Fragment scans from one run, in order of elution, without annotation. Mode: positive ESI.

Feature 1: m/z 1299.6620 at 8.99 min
strong (>30%): 679.3623 675.5168
medium (5-30%): 915.3412 763.5537 758.5564 757.5676 704.5358 685.2410 683.5012 682.3878 681.4324 680.4420 680.3653 679.9305 679.4365 678.4356 678.3765 677.6156 677.5253 676.6263 676.5162 676.3226 676.1107 673.4825 648.4835 621.3483 619.4818 538.4848 463.1132 366.1353 340.2922 318.2107 310.3071 207.1271 204.0916 175.0796

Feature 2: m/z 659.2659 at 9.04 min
strong (>30%): 659.2667 509.1872 335.1773 272.2067
medium (5-30%): 644.2964 643.2932 621.3095 566.2477 565.2490 521.4454 520.4688 510.1871 509.2889 507.9754 501.5491 479.3160 453.1231 363.3423 353.1917 336.1809 333.2927 326.2934 306.2802 279.1158 271.2074 264.2855 264.2554 260.1677 245.2234 237.2185 224.0581 223.0576 215.1488 213.1703 185.1333 177.1295

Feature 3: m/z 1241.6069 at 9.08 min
strong (>30%): 622.3079 621.3112
medium (5-30%): 1066.3868 758.6559 745.6108 734.5557 705.9075 683.5161 643.2947 640.3287 623.3094 622.5055 622.0238 620.2234 619.4924 619.4404 619.3327 608.5368 605.6003 604.6111 566.2836 565.3171 565.2439 551.5143 521.4302 498.4806 452.3746 451.3919 396.7874 366.1390 332.1241 295.0197 204.0857
weak (<5%): 765.3940 620.4354 552.5186

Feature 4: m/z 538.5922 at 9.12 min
strong (>30%): 538.5941
medium (5-30%): 536.6113 536.5732 521.5856 467.5324 455.4885 440.4580 426.3052 410.4441 408.4409 394.7636 382.4108 380.3908 352.3964 299.2932 286.3072 284.3200 283.3117 282.1457 281.2849 274.1038 268.3040 264.2714 255.2854 254.2835 232.2089 230.1839 226.2580 184.2039 184.0739 179.1537 156.1746 142.1566 132.1026 102.0720 97.1014

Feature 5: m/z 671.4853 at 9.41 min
strong (>30%): 671.4872
medium (5-30%): 669.5462 669.4769 538.5862 516.3821 504.3163 484.3492 482.5451 413.2455 411.0934 399.2357 392.3340 389.3474 379.2010 369.3604 365.0980 361.2477 337.2753 337.2373 337.2021 335.2690 333.2789 315.1933 312.1833 277.0898 264.2614 254.2600 231.1678 230.1052 189.1148 158.9644 151.1436 144.1112 135.1132 109.1012 69.9398

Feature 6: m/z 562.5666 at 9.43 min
strong (>30%): 562.5645 425.4008 281.2984
medium (5-30%): 560.5552 560.5051 514.4156 432.4592 425.4693 421.3336 335.1860 333.2237 319.1979 300.1779 286.1937 283.2756 283.1117 282.2932 279.1556 264.1876 263.1483 254.2954 248.2364 244.1662 241.1442 239.1143 223.0922 216.1814 215.1305 203.1758 183.1346 167.0857 157.0434 155.0090 147.0518 121.0840 98.9811

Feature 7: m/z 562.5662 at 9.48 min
strong (>30%): 562.5653 425.3996 394.4049 281.2986
medium (5-30%): 560.4749 549.0391 518.3942 516.4319 510.5314 506.5956 506.3451 481.6724 423.1750 421.3247 399.0837 396.2496 383.3542 349.3055 332.7190 319.2257 309.3261 306.2762 289.1803 282.2858 251.2012 227.1268 225.2256 212.2332 198.0571 184.0904 183.2150 155.0085 150.1434 149.0954 142.9515 137.1299

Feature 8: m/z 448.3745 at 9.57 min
strong (>30%): 448.3779 446.3706 436.2862 433.3144 410.3039 407.3294 406.3300 399.2941 379.3094 374.1781 345.2087 341.1655 340.1382 323.2407 315.1934 302.1504 289.1295 264.2000 259.0910 242.2845 234.1530 201.1293 191.1308 163.1468 161.0943 124.0833 111.1160
medium (5-30%): 405.3144 403.2840 228.2636

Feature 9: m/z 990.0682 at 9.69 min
strong (>30%): 511.5656 510.5617
medium (5-30%): 986.7512 912.7529 723.4935 674.4798 646.6031 605.1844 550.3822 549.5198 549.4406 538.5924 512.5689 509.5581 509.3427 497.2986 486.2867 463.3836 462.3921 461.4559 457.3756 431.3850 420.1389 371.2508 371.1857 369.4185 365.1557 310.9103 306.1375 302.9289 277.2161 267.1586 262.2526 239.1450 192.0694 110.0836

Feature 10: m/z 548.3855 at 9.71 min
strong (>30%): 492.5502 419.2352 364.1747 363.1721
medium (5-30%): 534.5567 530.5991 511.5607 499.4318 497.2732 492.6010 476.2979 475.2970 466.4004 421.2451 420.2412 407.3341 382.1916 365.1807 350.1384 341.1437 316.3274 311.2641 296.3289 283.1715 282.3183 268.2972 255.2850 253.2533 251.0524 249.2142 211.0766 210.1420 195.1059 186.1161 161.1322 136.0634

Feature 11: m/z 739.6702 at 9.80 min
strong (>30%): 260.1651
medium (5-30%): 480.5155 467.5402 466.5370 261.1668 184.0737 164.0092
weak (<5%): 737.4721 720.2623 695.4570 681.4980 599.4929 597.4777 579.0667 577.5123 575.5048 539.5888 511.5637 510.5609 469.3417 459.2424 394.2111 337.3694 262.8291 261.2186 260.1292 259.7734 258.1493 167.0963 164.9318 151.0461 146.0014 139.0502 133.0877 120.9661 105.0720

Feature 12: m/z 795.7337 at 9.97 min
strong (>30%): 260.1653
medium (5-30%): 793.4305 666.4839 650.6022 512.5618 511.5643 510.5611 483.5277 482.5314 466.5419 433.2944 429.3405 319.3257 315.2044 314.2112 312.2009 288.1989 287.2201 287.1845 281.2450 265.2256 261.1686 260.2523 260.0457 259.2738 258.1469 248.9885 186.0810 184.0733 176.0676 173.1651 162.9491 155.0098 130.0931 125.0886 117.0906

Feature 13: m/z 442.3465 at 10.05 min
strong (>30%): 442.3461
medium (5-30%): 440.4868 439.4444 427.3818 412.1835 406.1002 405.6917 395.3055 385.3075 352.1505 327.1740 315.1907 306.3117 305.1752 294.3145 282.1495 255.2379 244.1105 243.2882 243.1549 223.1785 222.2292 219.2053 215.2707 215.0666 214.8567 185.9782 177.0186 174.1608 165.1643 163.0788 149.1296 135.1219 134.0887 133.0985 95.0887

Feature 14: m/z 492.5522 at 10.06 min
strong (>30%): 492.5536
medium (5-30%): 490.3779 488.6965 484.4872 475.3210 473.4551 459.8777 453.3434 452.3341 451.4299 448.3858 434.3092 423.3969 406.3286 405.3230 405.2875 403.3130 392.4139 357.1478 338.3672 284.2971 282.3149 268.3010 258.1485 247.2104 205.0959 204.1774 196.0431 189.1221 173.1313 171.1385 163.0711 159.1178 148.1120 110.8525 99.0899

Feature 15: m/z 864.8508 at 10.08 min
strong (>30%): 483.5356 482.5293
medium (5-30%): 512.5729 511.5702 510.5572 484.5382 466.5350 384.3346 383.3959 383.3302 382.4014 329.1501 225.1481 178.1148
weak (<5%): 861.3989 808.6475 605.4576 583.9937 574.3307 539.5974 510.5212 483.3905 481.5133 481.3804 475.5064 430.4396 386.3062 385.3112 331.2053 293.2271 279.2349 260.1641 239.0956 226.9443 132.0934 131.0378

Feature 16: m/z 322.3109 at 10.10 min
strong (>30%): 322.3080
medium (5-30%): 320.1416 279.1359 240.1254 224.1403 216.0020 196.0725 181.0843 180.0079 175.0606 166.1252 154.1194 153.0921 139.1104 123.1174 115.0791 114.9618 111.0706 110.1039 97.0559 95.0862
weak (<5%): 278.1322 260.1663 197.1819 189.1677 169.0717 150.1014

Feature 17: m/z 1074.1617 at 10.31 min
strong (>30%): 539.5973 538.5932 537.5803 536.5793
medium (5-30%): 577.5796 576.5685 540.6000 482.5298 480.5494
weak (<5%): 927.5984 879.5983 825.6439 788.8410 629.4788 559.4079 538.7280 538.2648 537.4211 536.3158 525.6528 523.1629 511.5699 510.5674 493.5154 484.2945 483.5306 473.2906 425.0385 332.9591 279.0063 264.2672 226.9566 218.9110 216.9229 167.1063 160.1324

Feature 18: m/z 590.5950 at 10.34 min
strong (>30%): 590.5914 264.2690
medium (5-30%): 588.5570 588.4512 587.5319 560.4714 553.6516 539.0305 429.1752 352.2585 337.0301 328.1957 325.3785 312.3175 311.3122 309.3275 307.0774 305.2132 282.2823 281.2963 280.2993 279.1922 276.1548 264.3105 253.1303 252.2682 236.2380 232.0668 225.8768 212.0947 211.1982 204.1517 184.0800 125.1087 124.0848 107.0844

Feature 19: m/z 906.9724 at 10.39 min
strong (>30%): 511.5653 510.5606
medium (5-30%): 903.7426 768.4786 634.5138 629.5465 616.5801 541.4139 536.5975 512.5641 483.5458 483.5280 482.5253 479.2504 466.4135 465.3984 465.2851 460.9006 396.4241 393.2288 339.2887 326.2896 315.0808 286.1766 273.1371 260.1651 243.0740 231.9091 226.9564 200.9013 185.1629 164.9215 138.0978 135.0039 114.1008 111.1162

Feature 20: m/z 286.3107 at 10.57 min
strong (>30%): 186.0561 175.0627
medium (5-30%): 284.1759 270.1263 244.1296 242.0925 230.1175 227.0902 213.0750 212.0654 202.0920 200.0703 199.0572 189.0770 188.0728 187.0936 184.2065 176.0664 175.1140 174.0583 166.9724 162.0598 150.9361 147.0686 146.0589 142.0309 133.0497 128.0515 120.0439 119.0734 104.0515 102.9353 97.1092
weak (<5%): 191.1447 155.9367 117.0669

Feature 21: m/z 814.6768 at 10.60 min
strong (>30%): 635.6226 616.6069 495.5664 494.5659 276.1577 264.2690 184.0730
medium (5-30%): 812.5196 811.6891 797.6811 796.6636 756.5481 618.6146 617.6064 604.6100 539.6039 538.5966 511.5637 510.5753 388.7988 383.3310 381.4264 370.3643 283.2638 282.2785 280.1657 272.1687 265.2741 260.1617 247.2380 237.1019 229.0903 186.8544 185.0721 177.1690 173.1553

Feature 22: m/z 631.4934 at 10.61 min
strong (>30%): 631.4907 319.2253
medium (5-30%): 494.5696 375.2514 320.2291 313.2701 109.1004
weak (<5%): 629.4800 628.5587 594.5266 587.5678 576.5906 576.4806 495.5670 464.5045 429.0795 379.2785 378.1567 370.3009 345.2161 336.3618 321.2297 302.0399 299.2172 299.1450 279.2338 275.2004 273.8008 269.3067 263.2564 221.2252 151.1265 149.1342 147.1190 121.0990 78.9888

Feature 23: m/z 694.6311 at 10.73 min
strong (>30%): 694.6323
medium (5-30%): 692.5899 674.6151 656.4879 638.5121 631.6094 548.3216 514.5607 510.5706 505.5241 495.5681 494.5636 493.8428 482.5294 439.1031 425.3874 401.4473 387.2729 313.1474 311.2964 307.1706 286.1806 264.2849 260.1624 255.1523 250.1414 248.1585 237.2281 221.1077 202.1379 198.0494 187.1322 169.9968 118.0867 109.0102 107.0846

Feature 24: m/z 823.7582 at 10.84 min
strong (>30%): 288.1953 286.1803
medium (5-30%): 537.5793 536.5777 511.5632 510.5634 494.5657 447.2516 290.1732 289.2007 287.1836 287.1076 284.1608 197.9782 177.0149 124.0918 117.0901
weak (<5%): 651.4055 642.5677 564.4818 542.8879 538.5840 512.5511 501.9740 495.5638 467.5325 453.2705 393.2113 301.2690 290.2036 285.2178 285.1809 261.1671 260.1636 216.9226 154.1515

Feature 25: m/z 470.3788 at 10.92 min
strong (>30%): 470.3787
medium (5-30%): 468.5467 467.5402 463.7813 439.2770 433.4018 424.2802 423.2163 413.2650 412.2716 403.1487 401.2353 359.2126 302.1439 291.2394 287.1745 286.1631 276.1743 267.1974 240.2681 235.0893 233.2217 230.0783 221.0067 219.1343 213.1147 206.8986 191.0926 170.1312 158.0912 135.1217 132.9883 125.0952
weak (<5%): 431.2691 345.2202 199.0993

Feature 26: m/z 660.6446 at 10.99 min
strong (>30%): 660.6417 658.5118 657.5084 124.0869
medium (5-30%): 645.6830 591.4921 570.5548 520.4968 510.5620 494.5607 491.2829 432.3719 428.1992 427.2948 363.2776 347.2137 333.1980 317.2079 311.2606 288.1977 282.3159 271.2644 264.2629 255.1612 252.2705 247.2413 222.1488 166.0926 134.0954 133.0881 125.0903 124.0458 123.0940 120.9833 109.0992 107.9933

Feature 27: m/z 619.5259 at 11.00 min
strong (>30%): 619.5209 561.5016 560.4993
medium (5-30%): 617.5141 617.4261 603.5566 575.4987 526.6277 511.5833 510.5688 479.9729 476.3131 425.7431 365.2922 354.2863 351.2813 339.3185 338.3002 337.2970 336.2930 319.2189 283.2920 282.3217 265.1607 264.2672 263.1512 254.2890 213.0160 195.0865 177.1115 176.0622 150.0729 140.0786 124.0790 120.9898 103.0725

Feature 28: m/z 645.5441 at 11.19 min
strong (>30%): 645.5428 124.0869
medium (5-30%): 643.7703 642.5728 584.5273 577.4507 561.4846 403.3524 375.2482 373.2371 364.2672 340.3073 323.3019 301.1461 282.3058 282.2755 265.2546 264.2686 263.2545 263.1029 260.1610 252.2717 241.0144 239.1818 222.1370 210.1276 198.1861 176.0596 151.1218 133.0881 122.0950 121.0664 118.0907 110.0689 104.0434 91.0579

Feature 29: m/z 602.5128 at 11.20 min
strong (>30%): 600.6741 600.5441 599.6475 599.6142 558.5447 543.4879 542.4929 539.3115 516.5228 465.2679 435.1665 394.4043 393.2919 347.2656 336.3294 334.2838 333.2344 288.1944 281.1149 269.0918 264.2714 264.2100 260.1648 250.9495 244.8405 229.0032 216.9242 197.0851 197.0153 196.9762 195.1226 194.9894 136.1171 135.1194 133.0869 109.0764

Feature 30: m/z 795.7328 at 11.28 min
strong (>30%): 260.1646
medium (5-30%): 673.6130 666.4755 589.5346 511.5605 510.5593 494.5660 277.1581 276.1573 275.1869 261.2067 261.1685 260.9497 258.1491 177.1116 143.1106 59.9883
weak (<5%): 793.6691 618.6305 577.7121 537.6082 502.5363 495.5382 489.4683 421.0141 364.9040 345.2231 333.9706 273.1693 263.1926 259.1548 258.0327 249.8826 203.0761 196.8698 148.0558

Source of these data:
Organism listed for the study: Pseudomonas aeruginosa group
Instrument: maXis
Material: sputum culture in artificial CF medium
Setting: pH 8
Health: cystic fibrosis
Data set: WinCF pH Experiments
